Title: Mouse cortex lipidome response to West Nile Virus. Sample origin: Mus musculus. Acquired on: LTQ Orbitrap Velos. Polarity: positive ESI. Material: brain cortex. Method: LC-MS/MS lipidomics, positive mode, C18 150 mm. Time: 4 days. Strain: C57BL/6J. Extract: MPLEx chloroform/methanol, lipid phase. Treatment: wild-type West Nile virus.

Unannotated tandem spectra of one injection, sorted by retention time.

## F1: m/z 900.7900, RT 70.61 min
strong (>30%): 578.627 579.594 883.878
medium (5-30%): 287.292 577.594 600.617 601.620 626.602 627.623 883.084
weak (<5%): 288.261 599.534 625.654 865.972

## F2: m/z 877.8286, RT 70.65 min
strong (>30%): 573.502 621.541 622.605
medium (5-30%): 327.257 574.535
weak (<5%): 313.311 551.630 599.683

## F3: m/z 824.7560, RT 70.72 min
strong (>30%): 550.352 551.570 552.626 553.703
medium (5-30%): 523.538 525.615 577.454 578.582 579.552 635.726 741.961 804.572 806.622 807.907

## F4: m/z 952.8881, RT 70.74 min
strong (>30%): 649.572 669.577 935.988
medium (5-30%): 604.778 627.615 629.672 630.724 631.890 893.108 905.831 916.818 934.056 935.102 936.840

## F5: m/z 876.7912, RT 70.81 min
strong (>30%): 576.622 577.594 578.603 579.599 602.593 603.609 859.839
medium (5-30%): 553.589 573.645 575.654 601.601 605.669 621.657 841.879

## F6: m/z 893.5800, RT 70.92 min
strong (>30%): 519.661
medium (5-30%): 339.994 808.793 875.960 876.722
weak (<5%): 237.247 347.379 610.658 622.736 670.372 833.792 858.977 874.810 884.958

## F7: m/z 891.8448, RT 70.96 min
strong (>30%): 587.513 609.606 621.616 635.551 649.631 716.695 784.135 831.730 832.586 833.813 873.871
medium (5-30%): 611.606 873.195 885.475

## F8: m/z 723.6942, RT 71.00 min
strong (>30%): 364.288 681.618 706.583
medium (5-30%): 542.413 577.906 583.660 599.587 625.602 636.505 664.676 666.622 679.641 700.947 707.621

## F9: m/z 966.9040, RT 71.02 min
strong (>30%): 415.317 684.595 709.605 710.595 879.356 948.106 948.992
medium (5-30%): 683.538 686.595 824.756 825.784 836.367 907.181 950.004

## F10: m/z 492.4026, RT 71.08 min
strong (>30%): 177.102 328.260 436.868 473.763 474.484
medium (5-30%): 226.141 283.305 322.346 336.202 401.016 420.094 450.282 451.239 475.583

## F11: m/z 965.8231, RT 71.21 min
strong (>30%): 311.312 905.698 909.875 947.315 948.016 948.959
medium (5-30%): 369.329 449.443 709.529 729.882 878.468 891.632 920.162 956.155

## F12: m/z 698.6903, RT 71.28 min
strong (>30%): 600.678 639.444 681.614 682.841
medium (5-30%): 513.242 561.926 569.479 575.530 579.649 611.411 654.854 656.622 658.847 680.810

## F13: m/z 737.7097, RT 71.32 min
strong (>30%): 184.073 185.077
medium (5-30%): 186.077 418.330
weak (<5%): 118.096 123.117 161.861 196.136 298.879 369.661 432.116 497.764 509.431 724.201

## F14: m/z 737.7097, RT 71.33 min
strong (>30%): 184.019 680.586 692.846 719.851 720.758
medium (5-30%): 416.260 424.897 440.463 624.664 677.574 687.890 702.733 710.644 712.515

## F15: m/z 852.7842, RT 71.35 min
strong (>30%): 552.594 553.582 578.613 579.565
medium (5-30%): 551.645 577.589 835.820

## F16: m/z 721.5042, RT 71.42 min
strong (>30%): 580.599 661.647 703.722 704.718
medium (5-30%): 184.044 464.554 465.504 595.362 606.651 619.454 647.383 663.658 685.692 702.759

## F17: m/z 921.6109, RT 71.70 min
strong (>30%): 529.699 547.566 836.619 904.812
medium (5-30%): 195.150 225.164 340.146 575.692 833.873 859.072 861.712 867.782 903.297 904.078

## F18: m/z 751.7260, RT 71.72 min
strong (>30%): 247.040 493.449 496.185 498.452 499.122 509.593 599.616 653.834 696.549 706.744 715.687 729.308 733.751 734.771

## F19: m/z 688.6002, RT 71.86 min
strong (>30%): 403.496 644.761 646.760 670.039 671.705
medium (5-30%): 323.222 421.470 428.493 546.613 571.452 627.832 632.639 645.793 670.720

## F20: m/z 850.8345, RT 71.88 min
strong (>30%): 551.571 577.542
medium (5-30%): 550.263 578.375 579.633 715.747 717.931 790.783 816.869 832.954 833.788 835.110
weak (<5%): 588.158 590.595

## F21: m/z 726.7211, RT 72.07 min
strong (>30%): 95.086 109.102 264.269 284.266 311.294 312.297 339.289 341.332 363.290 424.423 425.426 453.452 480.479 628.537

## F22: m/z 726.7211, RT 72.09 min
strong (>30%): 283.262 284.240 311.247 312.286 340.296 424.422 425.477 451.542 452.473 453.458 466.497 480.483 481.514 709.682

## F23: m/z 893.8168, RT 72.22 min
strong (>30%): 341.340 361.360 413.501 526.638 604.502 628.812 688.812 793.596 835.632 857.974 870.269 875.671 877.037 879.007

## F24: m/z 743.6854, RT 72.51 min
strong (>30%): 725.938

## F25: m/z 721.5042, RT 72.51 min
strong (>30%): 184.073 353.244
medium (5-30%): 351.226 352.230 580.525
weak (<5%): 124.048 145.083 182.946 218.824 237.150 268.824 323.831 474.307 567.795

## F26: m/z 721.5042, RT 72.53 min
strong (>30%): 169.006 351.272 352.207 353.358 429.302 434.253 559.528 607.446 608.303 616.193 661.611 662.856 702.555 703.605

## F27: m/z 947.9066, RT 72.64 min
strong (>30%): 551.560 888.693 929.065 930.003 931.100
medium (5-30%): 465.395 507.488 637.102 690.764 784.870 845.592 866.021 887.732 918.385

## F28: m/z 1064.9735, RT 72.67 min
strong (>30%): 1047.168
medium (5-30%): 430.345 682.760 693.636 732.033 782.959 808.832 920.954 936.764 977.128 999.090 1008.123 1017.338 1035.139

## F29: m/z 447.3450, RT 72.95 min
strong (>30%): 141.107 289.092
medium (5-30%): 99.114 307.267 387.268 429.469 430.266 431.098
weak (<5%): 148.895 343.262 345.190 361.012 388.111 389.319

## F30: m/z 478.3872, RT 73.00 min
strong (>30%): 460.327 461.275 478.381
medium (5-30%): 137.059 344.208 380.819 418.096 419.387 420.296 425.466 433.263 434.414 436.340 449.417

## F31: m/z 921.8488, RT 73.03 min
strong (>30%): 648.668 649.661 650.695 662.815 838.932 903.826 904.841
medium (5-30%): 522.615 621.621 622.680 636.673 647.835 664.759 676.787

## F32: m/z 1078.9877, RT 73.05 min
strong (>30%): 1061.170
medium (5-30%): 479.682 700.718 708.856 709.815 713.897 953.137 994.179 1019.861 1022.843 1033.334 1034.388 1043.361 1049.136

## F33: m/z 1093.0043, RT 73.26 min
strong (>30%): 1036.927 1049.111 1075.298
medium (5-30%): 381.427 586.472 738.721 752.935 960.063 1032.312 1035.295 1037.646 1045.224 1062.367 1073.363

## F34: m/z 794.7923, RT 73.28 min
strong (>30%): 654.648 777.630 778.594
medium (5-30%): 264.282 405.285 481.207 491.563 509.458 615.786 652.563 666.602 697.507 735.782 738.003

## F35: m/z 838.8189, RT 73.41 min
strong (>30%): 184.122 646.710 653.585 658.751 779.831 791.711 820.960 821.911
medium (5-30%): 446.358 565.530 593.562 697.659 753.900 778.765

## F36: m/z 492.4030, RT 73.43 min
strong (>30%): 447.420
medium (5-30%): 400.423 414.365 432.321 434.479 435.424 474.418 475.508 477.022
weak (<5%): 289.275 307.289 386.274 403.112 450.337

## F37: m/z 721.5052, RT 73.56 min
strong (>30%): 437.299 575.534 594.466 603.386 663.637 684.705 693.401 696.896 702.657 703.837 704.514
medium (5-30%): 322.279 580.732 661.808

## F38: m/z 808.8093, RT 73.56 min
strong (>30%): 184.073
medium (5-30%): 104.985 121.073 158.205 185.077 264.268 265.270 317.701 428.943

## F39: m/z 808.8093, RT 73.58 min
strong (>30%): 184.172 197.118 413.275 415.329 417.244 437.429 647.469 660.597 665.354 726.901 750.731 751.511 775.565 793.240

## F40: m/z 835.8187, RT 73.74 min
strong (>30%): 184.073
medium (5-30%): 185.077
weak (<5%): 100.874 142.135 145.009 312.144 355.374 513.827 721.469

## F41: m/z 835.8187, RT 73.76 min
strong (>30%): 835.811
medium (5-30%): 184.108 775.559 776.659 818.644
weak (<5%): 581.548 605.612 621.724 633.370 733.581 749.735 759.302 773.722 803.992

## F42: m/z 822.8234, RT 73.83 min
strong (>30%): 526.140 577.258 602.311 627.406 633.474 679.509 763.822 765.587 766.794 783.181 784.319 789.230 805.654 806.885

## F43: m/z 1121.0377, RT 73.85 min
strong (>30%): 1074.313 1102.496 1103.163
medium (5-30%): 423.496 927.888 1007.279 1033.236 1036.617 1061.116 1064.389 1065.196 1065.948 1085.202 1104.315

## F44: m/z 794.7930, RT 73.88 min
strong (>30%): 264.189 425.069 465.564 507.720 549.776 575.547 614.650 616.491 632.868 653.609 682.880 691.457 763.789 776.729

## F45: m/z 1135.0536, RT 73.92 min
strong (>30%): 1079.006 1117.340
medium (5-30%): 423.483 614.865 693.734 735.681 749.689 882.775 898.125 993.185 1075.152 1094.079 1098.287 1118.230

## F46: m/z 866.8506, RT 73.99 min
strong (>30%): 683.701 848.910 849.782
medium (5-30%): 184.113 422.386 554.938 568.438 717.366 782.691 784.223 806.970 807.861 835.374 850.964

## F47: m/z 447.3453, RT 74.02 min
strong (>30%): 141.058 289.031 307.138
medium (5-30%): 429.370
weak (<5%): 286.850 387.342

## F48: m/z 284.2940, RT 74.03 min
strong (>30%): 248.263 266.207 267.292
medium (5-30%): 177.167 213.214 242.289 249.246
weak (<5%): 109.048 120.960 138.116 142.032 151.179 171.186 224.098

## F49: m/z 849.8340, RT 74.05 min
strong (>30%): 239.117 348.290 351.279 505.377 523.965 550.805 747.638 789.709 813.986 816.061 821.880 822.960 831.709 832.727

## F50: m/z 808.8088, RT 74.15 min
strong (>30%): 184.094 350.243 395.473 423.393 436.310 479.549 494.586 535.555 616.801 628.894 748.573 749.491 790.884 791.500

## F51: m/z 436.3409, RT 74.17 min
strong (>30%): 323.017 325.049 391.349 418.434 419.473 436.336
medium (5-30%): 293.045 321.932 323.967 325.959 376.071 377.458 393.265 400.261

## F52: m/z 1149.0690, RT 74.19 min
strong (>30%): 1130.355 1131.272
medium (5-30%): 708.799 750.295 756.871 839.712 953.052 1061.216 1089.170 1090.645 1103.238 1107.372 1112.892 1118.412

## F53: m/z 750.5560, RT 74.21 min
strong (>30%): 390.278 609.680 707.604 731.681 732.705 733.673
medium (5-30%): 539.399 605.534 606.514 669.315 692.502 704.844 706.445 718.430

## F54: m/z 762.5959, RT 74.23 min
strong (>30%): 184.008 745.763
medium (5-30%): 184.935 577.587 744.571
weak (<5%): 378.278 704.651 727.725

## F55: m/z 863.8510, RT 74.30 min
strong (>30%): 483.415 557.589 592.933 635.542 722.616 731.401 748.600 751.906 778.929 784.527 846.079 846.991
medium (5-30%): 651.783 810.332

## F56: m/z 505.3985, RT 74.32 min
strong (>30%): 487.503 488.311
medium (5-30%): 277.180 403.437 417.261 429.344 445.451 447.353 460.453 461.541 463.318 469.412 478.473 496.837

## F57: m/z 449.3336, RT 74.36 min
strong (>30%): 431.327 432.444
medium (5-30%): 179.983 289.229 290.212 291.202 293.265 307.315 309.345 364.973 387.405 391.091 413.436 447.277

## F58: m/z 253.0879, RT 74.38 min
strong (>30%): 193.005 211.083 235.187
medium (5-30%): 127.056 151.108 159.017 168.985 177.055 195.126 196.179 196.984 207.032 217.211 236.206

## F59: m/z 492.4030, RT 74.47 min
strong (>30%): 447.350
medium (5-30%): 474.440
weak (<5%): 434.360 475.317

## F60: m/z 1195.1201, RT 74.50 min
strong (>30%): 1149.516 1177.205
medium (5-30%): 401.914 599.615 771.514 849.776 950.890 1009.053 1095.915 1135.000 1142.960 1146.280 1155.544 1159.495

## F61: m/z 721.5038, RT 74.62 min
strong (>30%): 665.501 703.279 704.118
medium (5-30%): 183.993 420.280 479.557 578.675 580.693 595.546 647.463 661.036 661.651 663.474 704.961

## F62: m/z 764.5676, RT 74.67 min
strong (>30%): 184.073
medium (5-30%): 102.127 185.077 186.077 623.502
weak (<5%): 95.085 109.100 465.765

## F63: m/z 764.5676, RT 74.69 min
strong (>30%): 623.599
medium (5-30%): 183.964 704.704 746.728
weak (<5%): 747.835

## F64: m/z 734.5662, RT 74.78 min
strong (>30%): 183.982
weak (<5%): 716.616 717.521

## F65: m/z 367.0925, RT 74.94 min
strong (>30%): 95.085 109.101 121.100 123.116 125.977 135.116 149.131 210.792 217.191 269.126 309.042 309.336 349.212

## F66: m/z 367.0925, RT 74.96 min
strong (>30%): 308.948 340.035
medium (5-30%): 349.245
weak (<5%): 307.200

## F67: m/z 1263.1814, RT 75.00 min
strong (>30%): 1245.414
medium (5-30%): 391.462 531.507 613.709 619.517 991.640 1077.463 1175.496 1188.311 1203.357 1204.527 1205.454 1229.282 1246.221

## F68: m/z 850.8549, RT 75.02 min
strong (>30%): 410.476 479.475 494.692 508.507 536.638 578.610 793.748 833.664
medium (5-30%): 367.424 395.314 552.523 561.693 651.464 807.742

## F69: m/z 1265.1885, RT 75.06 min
strong (>30%): 349.434 383.446 518.405 558.534 620.866 1204.270 1205.321 1243.970 1247.393 1248.096
medium (5-30%): 549.567 670.189 874.913 1055.979

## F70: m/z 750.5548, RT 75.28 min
strong (>30%): 364.370 390.295 609.581 732.810
medium (5-30%): 361.275 365.337 366.358 690.682 692.347 705.845 707.527 714.621 731.667 733.723

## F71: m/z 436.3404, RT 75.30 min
strong (>30%): 322.859 323.903 324.920 391.377 418.300
medium (5-30%): 212.046 321.980 325.985 348.308 376.227 378.228 380.068 390.025 419.325

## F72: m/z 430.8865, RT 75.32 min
strong (>30%): 318.920 320.905
medium (5-30%): 208.961
weak (<5%): 210.993 343.057 413.346

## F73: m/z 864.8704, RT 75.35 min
strong (>30%): 395.393 451.664 452.754 507.686 563.562 683.645 760.635 783.935 791.553 805.749 807.737 847.788 848.739 849.859

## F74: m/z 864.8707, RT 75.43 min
strong (>30%): 395.447 423.705 480.233 507.511 535.630 723.702 743.246 764.874 847.087 847.903 848.800
medium (5-30%): 679.687 789.757 826.929

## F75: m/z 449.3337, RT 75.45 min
strong (>30%): 290.226 291.212 431.425
medium (5-30%): 141.167 142.059 285.259 289.309 309.255 335.027 361.292 389.368 391.266 413.281 432.366

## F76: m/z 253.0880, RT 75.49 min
strong (>30%): 195.085 210.937 235.122
medium (5-30%): 123.145 150.930 169.032 175.027 177.004 192.151 193.038 197.122 207.103 209.106 217.255

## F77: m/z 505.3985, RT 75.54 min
strong (>30%): 445.264 478.301 487.460
medium (5-30%): 297.173 373.363 385.270 407.846 417.408 447.227 448.228 457.254 469.417 471.357 488.414

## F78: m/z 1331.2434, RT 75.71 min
strong (>30%): 1315.408
medium (5-30%): 339.382 529.649 614.535 631.564 736.742 776.855 955.304 1051.412 1159.358 1244.455 1272.440 1313.473 1314.365

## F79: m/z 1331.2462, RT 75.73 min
strong (>30%): 817.925 1131.342 1269.497 1273.821 1275.427 1288.574 1295.357 1305.493 1309.243 1313.442 1314.354
medium (5-30%): 405.473 976.077 1063.200

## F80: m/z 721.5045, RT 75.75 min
strong (>30%): 661.342 703.638 704.728
medium (5-30%): 184.029 425.301 578.558 579.394 617.262 623.557 627.616 633.620 647.370 662.069 702.682

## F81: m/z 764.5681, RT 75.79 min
strong (>30%): 623.576
medium (5-30%): 184.066 746.833
weak (<5%): 706.531 747.863

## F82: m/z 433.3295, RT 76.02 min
strong (>30%): 98.984
medium (5-30%): 208.953 210.950
weak (<5%): 320.918 322.915

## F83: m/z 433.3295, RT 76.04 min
strong (>30%): 320.842 322.869
medium (5-30%): 210.935 318.874 415.453 416.323
weak (<5%): 208.892 289.130 321.968 373.172

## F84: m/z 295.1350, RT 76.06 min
strong (>30%): 277.158
medium (5-30%): 123.149 137.127 167.164 207.072 235.172 237.146 249.143 259.181 278.100
weak (<5%): 179.020 209.172 251.083 267.232

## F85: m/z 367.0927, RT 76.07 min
strong (>30%): 95.085 109.101 123.091 125.829 137.107 145.099 157.854 163.147 186.826 251.766 299.171 307.236 349.225 349.317

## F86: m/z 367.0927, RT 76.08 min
strong (>30%): 309.021 340.040
medium (5-30%): 307.194 349.280
weak (<5%): 331.268 348.219 350.245

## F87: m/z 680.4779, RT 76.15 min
strong (>30%): 624.494 662.570 663.549
medium (5-30%): 394.429 408.954 568.501 594.986 603.349 606.568 608.566 620.459 622.670 635.746 645.541

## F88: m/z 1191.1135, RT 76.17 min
strong (>30%): 589.539 959.017 1173.174 1173.870
medium (5-30%): 577.501 819.450 920.184 1128.823 1130.879 1132.326 1144.163 1148.451 1160.600 1174.957

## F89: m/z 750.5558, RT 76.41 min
strong (>30%): 364.313 390.291 609.524 707.531 732.630
medium (5-30%): 184.112 361.258 365.160 366.365 386.463 387.317 690.512 714.805 731.758

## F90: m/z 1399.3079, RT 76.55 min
strong (>30%): 1382.738 1383.447
medium (5-30%): 491.602 520.230 529.593 531.615 750.524 756.241 806.892 825.140 871.792 886.981 1095.133 1097.397

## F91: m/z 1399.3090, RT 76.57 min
strong (>30%): 575.473 1146.065 1358.590 1362.285 1380.984 1381.653 1382.648
medium (5-30%): 425.481 477.682 842.170 1330.555 1348.656 1357.396 1396.367
